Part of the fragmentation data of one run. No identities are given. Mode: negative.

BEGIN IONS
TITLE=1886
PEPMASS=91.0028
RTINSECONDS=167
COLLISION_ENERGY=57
53.603 100
64.586 85
67.704 96
69.719 83
84.238 82
END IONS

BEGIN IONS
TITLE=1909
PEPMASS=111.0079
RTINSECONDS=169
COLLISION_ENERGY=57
67.018 22
111.008 100
END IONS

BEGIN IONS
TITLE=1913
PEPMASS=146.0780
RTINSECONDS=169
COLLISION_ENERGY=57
102.055 100
128.035 34
END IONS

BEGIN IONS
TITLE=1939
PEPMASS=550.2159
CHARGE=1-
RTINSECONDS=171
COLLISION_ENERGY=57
124.095 36
163.827 39
353.716 41
366.283 38
550.217 100
END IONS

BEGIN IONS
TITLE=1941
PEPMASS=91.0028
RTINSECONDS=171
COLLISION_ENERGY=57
57.272 100
END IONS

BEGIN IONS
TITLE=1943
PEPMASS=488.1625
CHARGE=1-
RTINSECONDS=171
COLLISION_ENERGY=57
55.523 19
69.589 18
102.055 27
105.426 18
112.495 18
118.465 16
146.045 100
206.754 32
222.309 17
302.559 31
END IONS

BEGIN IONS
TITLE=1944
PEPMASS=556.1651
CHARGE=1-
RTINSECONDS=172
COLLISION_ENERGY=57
50.904 16
78.958 79
140.011 50
214.048 100
221.878 19
493.770 21
507.033 22
END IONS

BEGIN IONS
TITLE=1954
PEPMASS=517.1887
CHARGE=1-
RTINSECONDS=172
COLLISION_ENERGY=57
74.897 15
87.082 14
131.045 27
175.072 100
175.087 23
318.331 15
319.236 15
321.195 15
372.232 15
END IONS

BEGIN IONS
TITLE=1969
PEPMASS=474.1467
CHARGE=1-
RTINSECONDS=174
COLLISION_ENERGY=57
88.040 31
92.051 10
96.924 11
132.029 100
327.028 13
340.389 13
END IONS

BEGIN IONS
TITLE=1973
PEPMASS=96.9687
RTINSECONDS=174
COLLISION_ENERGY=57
78.958 100
96.969 12
END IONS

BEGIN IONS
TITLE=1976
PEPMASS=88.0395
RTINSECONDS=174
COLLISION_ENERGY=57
88.040 100
END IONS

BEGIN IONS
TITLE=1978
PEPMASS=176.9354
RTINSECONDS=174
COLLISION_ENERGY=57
78.958 100
158.925 14
176.935 15
END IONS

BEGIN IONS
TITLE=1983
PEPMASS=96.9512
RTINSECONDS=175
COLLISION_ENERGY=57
78.958 100
END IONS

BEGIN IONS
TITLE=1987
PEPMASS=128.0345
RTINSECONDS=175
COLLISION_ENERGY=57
50.310 8
61.156 7
70.282 10
79.990 8
116.414 9
122.387 9
128.034 100
END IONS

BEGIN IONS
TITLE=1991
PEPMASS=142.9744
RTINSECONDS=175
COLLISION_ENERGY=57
52.499 77
75.821 97
79.933 89
81.313 86
89.251 90
93.477 93
93.604 100
99.057 88
END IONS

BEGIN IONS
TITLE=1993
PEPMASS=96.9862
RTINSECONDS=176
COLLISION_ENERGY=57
78.958 100
END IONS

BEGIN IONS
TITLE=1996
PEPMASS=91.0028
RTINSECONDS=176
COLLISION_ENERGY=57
51.340 87
75.820 100
87.575 96
END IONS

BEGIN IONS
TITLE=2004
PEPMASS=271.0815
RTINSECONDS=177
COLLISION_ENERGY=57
78.958 95
96.969 100
END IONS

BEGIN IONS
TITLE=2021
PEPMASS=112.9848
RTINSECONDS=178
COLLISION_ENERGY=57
68.995 100
112.985 4
END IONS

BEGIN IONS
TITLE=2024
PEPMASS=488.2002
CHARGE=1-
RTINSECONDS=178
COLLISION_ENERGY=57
124.039 15
171.078 18
175.820 13
464.786 14
469.258 15
488.201 100
END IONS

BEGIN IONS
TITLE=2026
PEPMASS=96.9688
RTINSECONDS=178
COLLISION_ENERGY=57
78.958 100
96.969 11
END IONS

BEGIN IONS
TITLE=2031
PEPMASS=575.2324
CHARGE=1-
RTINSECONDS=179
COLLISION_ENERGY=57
69.068 46
118.947 57
207.026 62
248.313 50
384.902 52
575.226 100
END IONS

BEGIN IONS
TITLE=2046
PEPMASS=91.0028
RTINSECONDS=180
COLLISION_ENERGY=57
61.522 67
84.006 100
END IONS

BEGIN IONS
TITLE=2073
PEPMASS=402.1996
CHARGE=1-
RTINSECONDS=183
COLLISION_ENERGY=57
104.939 47
116.960 42
128.035 46
134.126 40
136.159 47
284.847 46
334.406 46
362.838 42
402.198 100
END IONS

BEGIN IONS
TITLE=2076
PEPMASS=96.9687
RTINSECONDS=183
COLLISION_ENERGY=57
78.958 100
96.969 10
END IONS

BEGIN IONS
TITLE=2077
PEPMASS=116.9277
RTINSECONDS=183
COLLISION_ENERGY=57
55.931 4
64.020 7
73.029 12
99.925 75
116.928 100
END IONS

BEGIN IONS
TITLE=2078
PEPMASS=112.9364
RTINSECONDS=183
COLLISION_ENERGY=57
63.961 1
68.995 30
79.956 41
112.936 100
END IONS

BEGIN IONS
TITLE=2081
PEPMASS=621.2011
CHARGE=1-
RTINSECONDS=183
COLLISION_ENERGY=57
62.020 100
120.900 99
121.906 94
228.953 94
281.922 95
508.401 96
END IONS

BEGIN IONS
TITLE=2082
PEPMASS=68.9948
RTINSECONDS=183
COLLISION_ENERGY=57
53.310 9
58.679 7
68.995 100
END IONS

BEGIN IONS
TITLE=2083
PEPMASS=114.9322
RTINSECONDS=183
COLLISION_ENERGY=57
79.956 21
81.952 21
81.960 3
105.997 2
114.932 100
END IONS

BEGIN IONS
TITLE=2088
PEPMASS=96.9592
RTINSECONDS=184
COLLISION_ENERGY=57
78.958 12
79.956 20
96.959 100
END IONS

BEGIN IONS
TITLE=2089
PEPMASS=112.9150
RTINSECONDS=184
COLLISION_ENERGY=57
63.961 5
68.995 21
79.956 100
112.914 6
END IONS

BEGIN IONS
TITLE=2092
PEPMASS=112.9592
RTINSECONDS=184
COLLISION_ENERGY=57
63.962 4
68.995 20
79.956 100
112.959 4
END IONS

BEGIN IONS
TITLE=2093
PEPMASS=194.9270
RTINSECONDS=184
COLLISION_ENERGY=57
79.956 6
96.959 100
END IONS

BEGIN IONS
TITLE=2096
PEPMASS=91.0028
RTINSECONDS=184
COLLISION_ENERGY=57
53.882 93
74.316 99
75.815 100
76.263 93
END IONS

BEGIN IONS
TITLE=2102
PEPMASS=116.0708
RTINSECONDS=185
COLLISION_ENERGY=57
99.925 60
116.071 100
END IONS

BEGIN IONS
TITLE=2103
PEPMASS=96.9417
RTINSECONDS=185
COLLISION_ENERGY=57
78.958 12
79.956 100
END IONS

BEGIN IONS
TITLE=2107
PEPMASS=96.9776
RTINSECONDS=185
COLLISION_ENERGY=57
78.958 15
79.956 100
96.980 7
END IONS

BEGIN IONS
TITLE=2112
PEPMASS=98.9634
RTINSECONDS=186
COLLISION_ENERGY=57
65.922 9
81.952 81
98.963 100
END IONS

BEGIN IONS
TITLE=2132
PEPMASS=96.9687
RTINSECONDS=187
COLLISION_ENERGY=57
78.958 100
79.956 34
END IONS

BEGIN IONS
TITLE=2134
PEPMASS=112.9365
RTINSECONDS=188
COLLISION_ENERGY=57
68.995 100
79.956 5
112.936 14
END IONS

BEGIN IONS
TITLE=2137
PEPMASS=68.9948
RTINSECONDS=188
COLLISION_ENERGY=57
58.137 9
60.305 8
62.292 8
68.995 100
END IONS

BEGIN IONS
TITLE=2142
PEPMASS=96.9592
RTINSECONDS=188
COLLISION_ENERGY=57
78.958 98
79.956 19
96.959 100
END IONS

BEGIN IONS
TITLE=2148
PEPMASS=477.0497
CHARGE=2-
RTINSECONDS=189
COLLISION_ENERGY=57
137.191 92
166.635 100
310.485 81
317.718 74
528.871 88
END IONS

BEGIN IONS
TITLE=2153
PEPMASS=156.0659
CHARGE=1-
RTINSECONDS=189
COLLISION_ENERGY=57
89.900 50
103.301 53
111.395 62
156.066 100
END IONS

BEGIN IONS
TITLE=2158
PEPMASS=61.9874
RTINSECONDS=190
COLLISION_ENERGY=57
53.365 6
59.952 6
61.987 100
END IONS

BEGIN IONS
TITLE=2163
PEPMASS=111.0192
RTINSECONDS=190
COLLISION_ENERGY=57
67.018 100
111.019 78
END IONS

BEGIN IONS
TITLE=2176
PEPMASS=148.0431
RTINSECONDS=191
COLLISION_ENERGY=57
79.463 73
126.242 75
135.764 100
END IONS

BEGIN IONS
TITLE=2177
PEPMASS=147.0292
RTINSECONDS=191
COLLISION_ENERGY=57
78.111 38
85.029 46
87.007 54
87.925 54
102.948 100
123.946 69
147.030 45
END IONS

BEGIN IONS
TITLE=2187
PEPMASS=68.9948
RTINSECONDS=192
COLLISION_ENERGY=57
68.995 100
END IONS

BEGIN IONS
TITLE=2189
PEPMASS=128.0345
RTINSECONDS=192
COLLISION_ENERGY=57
57.668 6
128.034 100
END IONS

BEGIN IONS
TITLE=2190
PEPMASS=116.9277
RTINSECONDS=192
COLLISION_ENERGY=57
62.657 4
73.028 8
86.680 4
99.925 73
102.349 4
113.413 4
116.928 100
END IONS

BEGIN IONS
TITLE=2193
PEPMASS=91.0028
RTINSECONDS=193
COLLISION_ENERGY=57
83.087 100
END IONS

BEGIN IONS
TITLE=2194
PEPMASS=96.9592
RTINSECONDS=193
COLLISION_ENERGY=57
78.958 100
79.956 5
96.959 27
END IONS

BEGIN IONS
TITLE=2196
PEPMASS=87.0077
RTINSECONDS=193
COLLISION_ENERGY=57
85.450 100
END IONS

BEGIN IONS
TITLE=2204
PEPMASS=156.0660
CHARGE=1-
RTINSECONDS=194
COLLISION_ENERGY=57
62.964 53
84.010 81
107.122 58
156.067 100
END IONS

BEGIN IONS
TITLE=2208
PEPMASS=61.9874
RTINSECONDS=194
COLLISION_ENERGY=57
52.408 3
52.652 3
61.987 100
END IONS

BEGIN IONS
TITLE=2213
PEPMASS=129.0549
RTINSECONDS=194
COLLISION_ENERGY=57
52.543 74
59.047 81
60.424 80
62.524 78
72.754 84
73.880 87
94.816 100
122.099 85
END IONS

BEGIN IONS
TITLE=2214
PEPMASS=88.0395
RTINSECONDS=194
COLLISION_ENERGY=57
51.633 41
51.870 43
55.775 49
83.639 37
88.039 100
END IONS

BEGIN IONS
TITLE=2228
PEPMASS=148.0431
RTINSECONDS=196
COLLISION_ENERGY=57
69.393 85
84.684 80
98.399 81
118.465 100
END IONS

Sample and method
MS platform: Thermo Q Exactive HF hybrid Orbitrap
Medium: Brain Heart Infusion
Run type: medium control
Material: bacterial growth medium
Dose: 20 µM
Sample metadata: factor: Anastrozole; sample source: bacterial growth media
Data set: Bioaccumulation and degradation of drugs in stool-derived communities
